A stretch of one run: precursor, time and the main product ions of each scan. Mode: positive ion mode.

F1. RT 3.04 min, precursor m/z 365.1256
257.048; 1000 | 172.121; 946 | 357.143; 865 | 189.078; 838 | 159.001; 784
85.962; 756 | 299.082; 703 | 137.057; 648 | 190.961; 648 | 198.114; 621

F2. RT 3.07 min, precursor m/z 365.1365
365.136; 1000 | 363.205; 106 | 252.983; 85 | 308.107; 79 | 347.109; 79
268.102; 76 | 280.028; 69 | 306.836; 69 | 358.200; 65 | 263.082; 60

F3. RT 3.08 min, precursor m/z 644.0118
644.010; 1000 | 622.034; 104 | 215.032; 86 | 548.383; 83 | 587.252; 83
279.901; 77 | 337.095; 77 | 340.235; 75 | 498.957; 75 | 640.998; 69

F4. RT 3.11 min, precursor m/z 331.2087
149.059; 1000 | 331.208; 966 | 329.191; 189 | 150.061; 141 | 105.032; 82
234.919; 74 | 161.137; 62 | 329.136; 59 | 277.072; 55 | 213.110; 54

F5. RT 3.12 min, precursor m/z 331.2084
149.059; 1000 | 331.208; 808 | 329.193; 73 | 286.099; 47 | 276.995; 40
214.045; 30 | 235.065; 28 | 253.177; 28 | 305.986; 28 | 257.094; 25

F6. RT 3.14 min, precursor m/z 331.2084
331.209; 1000 | 149.060; 596 | 329.201; 83 | 105.033; 62 | 150.066; 45
321.675; 24 | 270.073; 23 | 260.915; 23 | 97.065; 21 | 151.065; 21

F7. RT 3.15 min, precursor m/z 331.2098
331.210; 1000 | 149.059; 715 | 150.065; 92 | 329.189; 56 | 105.033; 24
320.184; 23 | 184.093; 22 | 329.222; 22 | 310.005; 21 | 316.880; 21

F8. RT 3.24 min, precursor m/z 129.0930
129.091; 1000 | 93.071; 133 | 83.087; 79 | 111.081; 79 | 113.965; 59
85.041; 55 | 100.085; 53 | 114.971; 53 | 124.990; 51 | 120.026; 48

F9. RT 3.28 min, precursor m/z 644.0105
644.005; 1000 | 500.020; 102 | 404.341; 97 | 423.034; 88 | 501.944; 88
96.052; 86 | 326.187; 86 | 398.903; 83 | 253.156; 80 | 149.010; 77

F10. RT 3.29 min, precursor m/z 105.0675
105.069; 1000 | 95.049; 156 | 79.054; 105 | 103.053; 48

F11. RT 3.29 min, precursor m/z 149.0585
149.059; 1000 | 105.032; 176 | 123.971; 31 | 146.014; 26

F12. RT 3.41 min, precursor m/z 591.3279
343.165; 1000 | 344.169; 244 | 466.237; 85 | 136.076; 68 | 162.092; 68
210.119; 68 | 343.117; 67 | 467.234; 65 | 451.125; 63 | 283.155; 60

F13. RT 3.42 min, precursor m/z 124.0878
124.087; 1000 | 83.061; 109 | 79.056; 72 | 114.964; 37 | 90.947; 35

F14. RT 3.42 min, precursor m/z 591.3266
343.168; 1000 | 591.318; 446 | 344.171; 192 | 466.231; 90 | 346.906; 62
439.481; 58 | 530.068; 56 | 409.851; 46 | 563.457; 46 | 589.286; 44

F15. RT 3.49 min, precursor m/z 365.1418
241.125; 1000 | 363.178; 780 | 102.062; 660 | 147.023; 660 | 360.423; 660
346.145; 600 | 223.050; 560 | 269.919; 560 | 292.784; 560 | 238.107; 540

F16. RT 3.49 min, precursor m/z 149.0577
149.061; 1000 | 105.034; 260 | 120.027; 44 | 126.043; 42 | 130.047; 40
109.076; 35 | 89.908; 34 | 122.039; 30

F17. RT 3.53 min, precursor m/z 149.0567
149.059; 1000 | 105.034; 237 | 113.968; 72 | 130.009; 68 | 121.034; 58
146.962; 58 | 88.957; 50 | 122.016; 47 | 132.002; 47

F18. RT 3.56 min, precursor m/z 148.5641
105.033; 1000 | 130.006; 283 | 84.959; 252 | 122.020; 242 | 130.082; 242

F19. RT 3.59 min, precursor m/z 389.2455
387.237; 1000 | 254.996; 172 | 307.997; 165 | 315.132; 158 | 387.168; 123
296.090; 102 | 317.209; 91 | 147.118; 88 | 272.174; 88 | 371.243; 88

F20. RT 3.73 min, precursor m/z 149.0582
149.060; 1000 | 105.033; 177 | 123.032; 66 | 132.001; 53 | 77.040; 46

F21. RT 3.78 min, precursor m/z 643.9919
226.042; 1000 | 234.889; 973 | 106.054; 947 | 370.936; 947 | 304.050; 921
609.232; 868 | 457.792; 842 | 601.791; 842 | 641.010; 842 | 448.869; 816

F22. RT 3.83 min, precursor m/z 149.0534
105.033; 1000 | 86.001; 559 | 130.008; 322

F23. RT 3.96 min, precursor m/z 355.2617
355.267; 1000 | 145.100; 146 | 83.083; 140 | 353.198; 109 | 193.120; 100
187.151; 97 | 278.133; 97 | 179.106; 94 | 296.962; 94 | 291.939; 91

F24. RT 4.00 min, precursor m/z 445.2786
445.276; 1000 | 443.340; 238 | 355.117; 130 | 154.017; 127 | 396.032; 124
200.964; 121 | 303.177; 121 | 313.058; 117 | 247.954; 114 | 371.259; 98

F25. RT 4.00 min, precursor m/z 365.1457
124.073; 1000 | 241.943; 744 | 163.074; 651 | 194.905; 651 | 265.984; 651
317.009; 651 | 252.976; 628 | 355.194; 581 | 261.119; 558 | 297.057; 558

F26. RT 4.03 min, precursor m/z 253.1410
253.138; 1000 | 189.128; 153 | 233.024; 111 | 105.033; 106 | 203.091; 97
195.102; 89 | 235.174; 83 | 168.061; 78 | 194.111; 78 | 215.997; 78

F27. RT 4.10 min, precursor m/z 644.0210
644.012; 1000 | 335.102; 140 | 476.124; 100 | 595.115; 93 | 337.112; 89
443.275; 84 | 500.286; 82 | 527.583; 75 | 269.179; 70 | 541.588; 70

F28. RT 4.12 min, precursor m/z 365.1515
363.178; 1000 | 323.140; 706 | 359.144; 647 | 101.058; 441 | 200.064; 412
337.199; 412 | 346.688; 412 | 219.028; 382 | 312.173; 382 | 317.049; 368

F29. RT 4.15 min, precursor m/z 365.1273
166.086; 1000 | 284.215; 878 | 151.033; 674 | 358.753; 653 | 162.096; 612
187.113; 612 | 303.045; 612 | 336.660; 612 | 124.072; 571 | 286.903; 571

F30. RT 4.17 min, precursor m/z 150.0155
105.034; 1000 | 132.009; 1000 | 106.037; 875 | 77.036; 844 | 140.951; 844
105.006; 625 | 128.021; 531

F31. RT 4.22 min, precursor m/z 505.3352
505.336; 1000 | 364.849; 27 | 450.986; 27 | 139.118; 21 | 424.345; 21
430.957; 20 | 139.007; 19 | 339.216; 18 | 331.214; 18 | 428.161; 18

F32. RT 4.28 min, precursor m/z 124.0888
124.086; 1000 | 97.028; 70 | 98.985; 51

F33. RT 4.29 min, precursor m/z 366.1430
347.268; 1000 | 92.033; 842 | 127.116; 842 | 308.007; 789 | 280.107; 763
362.895; 737 | 159.061; 684 | 183.024; 684 | 302.121; 684 | 269.114; 658

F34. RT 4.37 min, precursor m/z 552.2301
529.217; 1000 | 413.236; 410 | 431.248; 292 | 493.200; 263 | 530.222; 220
395.229; 188 | 511.200; 188 | 414.234; 154 | 531.208; 142 | 547.215; 87

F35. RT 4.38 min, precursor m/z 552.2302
529.209; 1000 | 413.233; 529 | 511.196; 392 | 530.212; 392 | 493.191; 346
395.230; 190 | 413.190; 153 | 414.239; 130 | 431.246; 125 | 531.215; 125

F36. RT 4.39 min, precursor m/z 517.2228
142.937; 1000 | 517.226; 414 | 337.125; 114 | 477.264; 101 | 406.901; 95
407.090; 89 | 278.135; 86 | 515.280; 83 | 115.999; 80 | 157.065; 80

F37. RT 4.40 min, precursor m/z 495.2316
397.273; 1000 | 398.271; 319 | 365.138; 113 | 399.291; 113 | 460.361; 113
337.112; 110 | 481.064; 110 | 493.222; 97 | 478.284; 94 | 149.132; 84

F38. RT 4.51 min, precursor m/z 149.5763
105.035; 1000 | 138.067; 230 | 118.034; 224 | 114.039; 184 | 113.966; 158
130.086; 151 | 80.990; 138 | 108.961; 138

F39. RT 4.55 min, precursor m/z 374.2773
355.264; 1000 | 356.267; 296 | 239.181; 100 | 374.276; 80 | 245.153; 79
254.202; 66 | 159.117; 60 | 337.255; 57 | 213.165; 48 | 145.101; 48

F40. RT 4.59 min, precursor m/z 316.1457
149.059; 1000 | 150.054; 135 | 240.055; 130 | 105.036; 112 | 180.101; 94
124.073; 49 | 228.154; 40 | 170.128; 37 | 135.119; 36 | 246.155; 35

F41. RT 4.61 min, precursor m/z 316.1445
149.060; 1000 | 180.103; 193 | 150.059; 104 | 222.046; 72 | 240.053; 70
137.906; 57 | 258.070; 47 | 105.036; 43 | 160.037; 42 | 124.091; 38

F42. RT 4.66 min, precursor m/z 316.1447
149.060; 1000 | 180.104; 257 | 150.063; 133 | 105.033; 131 | 303.168; 97
240.053; 53 | 134.095; 51 | 150.043; 39 | 274.148; 39 | 178.062; 38

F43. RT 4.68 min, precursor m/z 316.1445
149.060; 1000 | 180.102; 225 | 303.166; 120 | 150.065; 89 | 105.032; 62
240.053; 58 | 181.105; 46 | 138.093; 43 | 258.066; 42 | 83.087; 40

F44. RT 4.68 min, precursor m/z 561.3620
561.363; 1000 | 337.111; 151 | 180.103; 123 | 431.243; 115 | 248.053; 101
295.023; 98 | 159.007; 89 | 538.935; 78 | 543.315; 75 | 162.113; 73

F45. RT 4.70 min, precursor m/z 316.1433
149.059; 1000 | 105.033; 214 | 150.061; 147 | 180.103; 135 | 303.163; 60
238.086; 46 | 151.066; 34 | 272.122; 33 | 275.108; 33 | 95.051; 30

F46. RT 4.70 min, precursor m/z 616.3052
313.153; 1000 | 540.008; 574 | 331.956; 543 | 287.949; 429 | 267.944; 398
351.959; 386 | 393.975; 346 | 511.204; 302 | 246.923; 296 | 202.085; 293

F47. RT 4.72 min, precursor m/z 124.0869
124.086; 1000 | 116.528; 53

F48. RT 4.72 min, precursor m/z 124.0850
124.087; 1000 | 90.946; 70

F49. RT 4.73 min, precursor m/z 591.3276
303.172; 1000 | 180.103; 959 | 343.164; 584 | 344.171; 343 | 468.251; 207
181.108; 157 | 304.174; 156 | 164.074; 116 | 589.307; 114 | 469.252; 95

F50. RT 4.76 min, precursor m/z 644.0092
644.011; 1000 | 423.118; 122 | 518.165; 119 | 609.297; 109 | 252.918; 99
420.096; 99 | 587.031; 96 | 433.980; 93 | 250.979; 90 | 380.467; 87

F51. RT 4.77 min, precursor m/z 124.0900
124.088; 1000 | 100.025; 29

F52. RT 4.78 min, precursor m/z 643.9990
511.153; 1000 | 452.958; 898 | 601.030; 857 | 399.095; 775 | 494.386; 674
523.081; 674 | 512.681; 653 | 636.082; 653 | 97.102; 632 | 502.228; 632

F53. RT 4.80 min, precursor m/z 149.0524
105.032; 1000 | 132.127; 303

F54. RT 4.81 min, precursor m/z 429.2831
429.283; 1000 | 145.100; 101 | 201.139; 87 | 149.062; 71 | 267.050; 55
121.083; 51 | 140.997; 51 | 333.136; 51 | 375.156; 51 | 301.139; 49

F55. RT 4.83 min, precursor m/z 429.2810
429.284; 1000 | 413.311; 413 | 197.132; 147 | 84.084; 117 | 145.098; 117
215.025; 107 | 355.234; 107 | 366.026; 107 | 121.104; 103 | 411.758; 103

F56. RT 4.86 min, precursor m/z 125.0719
84.958; 1000 | 102.966; 442 | 107.059; 326 | 84.047; 244 | 115.943; 186

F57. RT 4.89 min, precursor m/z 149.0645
105.031; 1000 | 137.037; 470 | 140.993; 426 | 106.037; 368 | 103.042; 294
142.077; 265 | 88.952; 235

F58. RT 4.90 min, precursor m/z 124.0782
111.994; 1000 | 84.958; 794 | 78.031; 530

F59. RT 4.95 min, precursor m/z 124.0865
124.086; 1000 | 83.062; 46

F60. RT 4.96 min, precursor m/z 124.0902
124.087; 1000 | 84.959; 56 | 83.061; 26 | 79.055; 20 | 113.947; 18

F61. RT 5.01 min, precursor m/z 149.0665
121.035; 1000 | 105.031; 577 | 97.991; 244 | 132.102; 231

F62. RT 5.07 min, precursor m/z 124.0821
83.060; 1000 | 107.051; 522 | 84.048; 420 | 108.059; 261

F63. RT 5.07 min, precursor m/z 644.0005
437.201; 1000 | 429.701; 809 | 474.723; 762 | 115.076; 714 | 166.089; 714
84.081; 691 | 438.030; 667 | 150.115; 619 | 140.144; 595 | 320.114; 595

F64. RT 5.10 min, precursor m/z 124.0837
124.087; 1000 | 83.063; 69 | 112.041; 56 | 84.043; 32

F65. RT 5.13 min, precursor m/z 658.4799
117.091; 1000 | 175.130; 633 | 233.172; 307 | 118.094; 166 | 249.117; 129
407.292; 119 | 349.259; 116 | 636.030; 110 | 641.820; 107 | 522.534; 100

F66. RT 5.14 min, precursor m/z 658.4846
117.091; 1000 | 175.133; 708 | 233.173; 691 | 175.110; 169 | 176.138; 139
483.357; 115 | 465.336; 107 | 658.483; 101 | 519.063; 98 | 639.098; 98

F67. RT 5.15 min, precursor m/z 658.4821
175.132; 1000 | 117.091; 833 | 291.221; 477 | 233.175; 418 | 118.094; 122
176.136; 105 | 164.921; 99 | 408.303; 96 | 175.103; 88 | 135.107; 81

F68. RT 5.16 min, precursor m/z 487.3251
487.323; 1000 | 313.272; 109 | 471.714; 92 | 427.970; 90 | 248.878; 88
136.932; 85 | 121.106; 83 | 162.111; 76 | 418.861; 76 | 133.095; 64

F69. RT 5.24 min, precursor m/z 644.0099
644.013; 1000 | 224.005; 117 | 389.963; 111 | 642.291; 106 | 395.145; 97
592.934; 94 | 119.091; 91 | 413.133; 89 | 554.903; 89 | 616.339; 89

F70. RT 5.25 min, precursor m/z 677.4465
365.132; 1000 | 338.116; 297 | 337.104; 262 | 385.127; 255 | 538.577; 241
367.178; 234 | 261.097; 221 | 322.142; 193 | 365.191; 193 | 573.067; 179

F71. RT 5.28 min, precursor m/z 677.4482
677.447; 1000 | 337.103; 233 | 184.073; 184 | 196.957; 133 | 480.989; 133
365.134; 123 | 658.952; 110 | 102.990; 107 | 117.091; 107 | 160.991; 107

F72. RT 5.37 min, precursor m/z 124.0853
124.087; 1000 | 83.061; 58 | 84.954; 56

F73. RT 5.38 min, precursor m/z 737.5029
737.505; 1000 | 179.019; 58 | 735.023; 32 | 717.456; 30 | 673.060; 29
564.876; 28 | 564.941; 27 | 658.406; 24 | 663.022; 23 | 337.106; 22

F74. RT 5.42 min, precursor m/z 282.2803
282.283; 1000 | 82.068; 126 | 252.272; 126 | 254.032; 110 | 230.145; 106
155.080; 103 | 119.090; 100 | 121.104; 100 | 174.972; 96 | 264.263; 96

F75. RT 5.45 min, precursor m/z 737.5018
737.505; 1000 | 184.077; 40 | 102.021; 24 | 206.993; 24 | 716.054; 24
246.023; 23 | 359.180; 23 | 686.468; 21 | 701.637; 21 | 724.693; 21

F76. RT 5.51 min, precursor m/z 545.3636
545.367; 1000 | 115.079; 109 | 124.086; 106 | 246.114; 90 | 380.102; 88
162.109; 80 | 447.304; 80 | 437.055; 77 | 501.733; 77 | 338.211; 74

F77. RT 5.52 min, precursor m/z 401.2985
399.310; 1000 | 218.964; 913 | 399.072; 869 | 245.937; 848 | 383.335; 826
353.119; 782 | 167.038; 761 | 381.710; 695 | 205.194; 630 | 293.109; 608

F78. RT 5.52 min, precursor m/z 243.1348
243.135; 1000 | 111.083; 104 | 210.890; 90 | 207.097; 87 | 227.138; 87
222.115; 76 | 127.078; 74 | 219.043; 74 | 168.890; 71 | 174.005; 68

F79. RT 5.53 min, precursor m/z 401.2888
401.286; 1000 | 399.300; 180 | 225.047; 73 | 154.933; 64 | 374.886; 64
383.311; 64 | 350.226; 61 | 266.970; 57 | 302.881; 55 | 227.152; 54

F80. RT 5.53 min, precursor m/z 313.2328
149.060; 1000 | 150.061; 162 | 105.033; 159 | 240.165; 74 | 187.111; 63
135.113; 59 | 101.017; 57 | 125.081; 47 | 169.080; 47 | 252.950; 47

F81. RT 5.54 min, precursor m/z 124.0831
115.964; 1000 | 84.062; 963 | 83.059; 852

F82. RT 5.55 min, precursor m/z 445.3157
443.340; 1000 | 387.984; 778 | 181.105; 629 | 439.025; 574 | 299.145; 537
433.974; 537 | 360.962; 518 | 401.970; 518 | 412.472; 500 | 424.309; 500

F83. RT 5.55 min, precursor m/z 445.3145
445.316; 1000 | 443.330; 103 | 427.362; 72 | 249.041; 68 | 140.000; 64
209.936; 62 | 319.150; 57 | 435.013; 57 | 275.147; 55 | 128.954; 53

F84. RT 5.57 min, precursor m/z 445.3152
445.314; 1000 | 427.510; 94 | 443.242; 92 | 201.091; 74 | 124.076; 67
84.045; 64 | 164.920; 64 | 270.048; 64 | 308.174; 62 | 337.081; 59

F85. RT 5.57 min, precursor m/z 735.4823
735.487; 1000 | 327.986; 105 | 134.974; 102 | 604.162; 99 | 540.172; 96
490.969; 89 | 337.111; 86 | 494.007; 86 | 706.787; 83 | 732.406; 83

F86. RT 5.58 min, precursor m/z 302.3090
282.279; 1000 | 302.306; 270 | 283.282; 240 | 284.291; 180 | 252.268; 67
285.309; 55 | 300.293; 53 | 282.222; 43 | 264.271; 42 | 272.023; 39

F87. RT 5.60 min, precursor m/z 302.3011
282.280; 1000 | 283.282; 560 | 284.292; 499 | 302.305; 373 | 285.299; 208
264.275; 138 | 300.288; 99 | 252.268; 80 | 256.262; 64 | 265.282; 64

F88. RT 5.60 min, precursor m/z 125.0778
84.963; 1000 | 107.063; 346

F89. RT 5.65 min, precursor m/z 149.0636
91.051; 1000 | 105.029; 796 | 104.039; 629 | 110.079; 370 | 130.057; 315

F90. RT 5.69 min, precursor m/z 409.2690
409.269; 1000 | 197.088; 112 | 359.215; 112 | 86.098; 108 | 243.942; 105
258.886; 95 | 270.933; 95 | 398.020; 92 | 329.211; 88 | 240.118; 85

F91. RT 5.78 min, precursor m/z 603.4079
603.405; 1000 | 521.260; 117 | 337.104; 92 | 542.023; 87 | 600.438; 87
431.205; 79 | 558.999; 79 | 593.374; 79 | 600.304; 73 | 155.006; 70

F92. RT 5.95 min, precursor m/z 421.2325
419.185; 1000 | 421.237; 969 | 146.978; 228 | 221.055; 172 | 252.266; 135
284.976; 124 | 277.118; 114 | 291.965; 114 | 313.016; 114 | 386.219; 110

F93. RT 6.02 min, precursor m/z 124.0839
124.087; 1000 | 107.061; 37 | 84.044; 31 | 83.060; 29 | 84.960; 21

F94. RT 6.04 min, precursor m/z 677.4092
677.412; 1000 | 538.516; 175 | 184.069; 124 | 537.486; 108 | 674.497; 99
537.460; 86 | 269.068; 82 | 539.525; 82 | 144.076; 80 | 337.106; 78

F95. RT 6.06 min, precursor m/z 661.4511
661.443; 1000 | 495.798; 135 | 522.521; 132 | 644.593; 118 | 327.158; 104
341.880; 101 | 201.023; 99 | 145.085; 82 | 216.919; 79 | 144.098; 76

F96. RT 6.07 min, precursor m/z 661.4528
661.453; 1000 | 522.523; 148 | 466.053; 130 | 523.526; 124 | 381.197; 115
658.506; 103 | 476.261; 100 | 500.940; 88 | 294.931; 85 | 520.352; 85

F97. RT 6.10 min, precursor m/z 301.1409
301.144; 1000 | 189.040; 105 | 175.044; 92 | 100.081; 89 | 95.084; 86
119.087; 81 | 283.312; 78 | 237.106; 76 | 259.992; 73 | 260.117; 68

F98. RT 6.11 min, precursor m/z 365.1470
274.145; 1000 | 275.155; 739 | 293.170; 717 | 263.086; 696 | 332.663; 674
349.315; 674 | 141.126; 608 | 147.118; 608 | 318.136; 587 | 305.852; 565

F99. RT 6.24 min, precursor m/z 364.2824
364.282; 1000 | 345.332; 178 | 96.087; 153 | 206.018; 149 | 150.112; 139
291.065; 134 | 123.085; 129 | 307.065; 129 | 173.012; 124 | 345.294; 124

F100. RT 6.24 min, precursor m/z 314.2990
149.060; 1000 | 284.292; 113 | 296.298; 109 | 150.061; 85 | 205.090; 73
296.262; 57 | 312.353; 53 | 307.254; 50 | 298.042; 47 | 299.063; 37

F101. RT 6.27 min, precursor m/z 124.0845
124.086; 1000 | 113.967; 24

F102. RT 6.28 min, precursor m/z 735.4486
735.449; 1000 | 88.050; 160 | 689.434; 160 | 689.463; 147 | 184.072; 138
184.056; 129 | 284.027; 100 | 457.279; 100 | 684.504; 100 | 410.176; 94

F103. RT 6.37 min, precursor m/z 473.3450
473.348; 1000 | 433.237; 114 | 89.057; 64 | 403.168; 62 | 77.061; 57
85.024; 57 | 434.225; 57 | 379.157; 55 | 409.995; 53 | 412.258; 53

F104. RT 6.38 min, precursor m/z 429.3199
429.317; 1000 | 168.037; 113 | 215.182; 86 | 342.146; 75 | 145.112; 73
395.217; 68 | 411.213; 68 | 261.135; 63 | 86.032; 61 | 312.155; 61

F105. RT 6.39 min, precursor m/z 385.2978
385.294; 1000 | 170.109; 111 | 301.168; 102 | 81.069; 86 | 173.135; 83
263.183; 83 | 367.346; 83 | 105.033; 80 | 85.029; 76 | 305.170; 76

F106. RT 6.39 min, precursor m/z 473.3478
473.343; 1000 | 433.238; 216 | 117.097; 179 | 401.698; 173 | 412.662; 103
471.333; 100 | 349.290; 96 | 154.943; 90 | 176.076; 90 | 245.139; 86

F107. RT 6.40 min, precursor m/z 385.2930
385.289; 1000 | 149.133; 136 | 243.207; 94 | 95.084; 82 | 139.002; 77
117.086; 69 | 212.035; 69 | 180.104; 67 | 159.114; 62 | 299.937; 62

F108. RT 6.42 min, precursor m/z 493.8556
186.124; 1000 | 81.028; 891 | 491.287; 844 | 173.024; 781 | 375.276; 688
123.078; 625 | 117.093; 609 | 181.952; 562 | 207.013; 562 | 215.143; 547

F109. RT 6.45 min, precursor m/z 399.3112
399.312; 1000 | 195.965; 131 | 296.301; 109 | 125.035; 105 | 80.949; 102
397.286; 99 | 85.028; 83 | 141.059; 83 | 201.096; 83 | 339.281; 83

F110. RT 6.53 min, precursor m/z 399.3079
399.309; 1000 | 397.290; 85 | 207.002; 55 | 228.964; 47 | 213.013; 46
248.133; 46 | 287.937; 43 | 90.977; 40 | 219.012; 39 | 124.089; 37

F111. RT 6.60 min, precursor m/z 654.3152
337.102; 1000 | 338.105; 473 | 339.252; 185 | 187.035; 71 | 501.914; 61
389.247; 54 | 438.279; 54 | 581.310; 54 | 121.094; 51 | 235.970; 51

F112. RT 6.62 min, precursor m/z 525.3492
525.356; 1000 | 81.033; 109 | 113.129; 101 | 449.267; 101 | 463.222; 93
509.419; 93 | 390.259; 88 | 88.042; 85 | 523.292; 85 | 125.024; 82

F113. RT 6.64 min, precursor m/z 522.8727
186.128; 1000 | 184.074; 724 | 341.298; 506 | 175.132; 471 | 244.169; 414
514.853; 402 | 127.035; 379 | 253.201; 379 | 127.078; 368 | 168.113; 368

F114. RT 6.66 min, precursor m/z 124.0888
124.087; 1000 | 83.060; 67

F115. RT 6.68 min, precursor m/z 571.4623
371.231; 1000 | 89.061; 806 | 133.088; 319 | 271.950; 203 | 180.102; 181
370.862; 181 | 554.453; 164 | 394.292; 155 | 553.448; 151 | 163.072; 142

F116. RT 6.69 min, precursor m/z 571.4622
371.229; 1000 | 571.459; 633 | 177.112; 317 | 553.427; 222 | 133.088; 213
89.058; 186 | 568.276; 154 | 524.524; 130 | 480.858; 127 | 134.093; 124

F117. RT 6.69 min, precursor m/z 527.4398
327.201; 1000 | 341.304; 744 | 133.086; 343 | 525.354; 316 | 328.205; 302
527.438; 302 | 525.856; 207 | 337.103; 155 | 509.409; 155 | 342.309; 134

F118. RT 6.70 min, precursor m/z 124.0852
124.087; 1000 | 83.060; 58 | 107.055; 18

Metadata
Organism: Homo sapiens
Mass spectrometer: impact
Study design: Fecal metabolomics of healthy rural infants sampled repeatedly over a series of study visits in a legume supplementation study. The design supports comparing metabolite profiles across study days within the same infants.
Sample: method: C18 reverse phase, ESI positive, Maxis Impact HD; extract: ethanol-water (9:1); time: day 12; material: feces; clinical group: healthy
Project: Malawi Legume Study
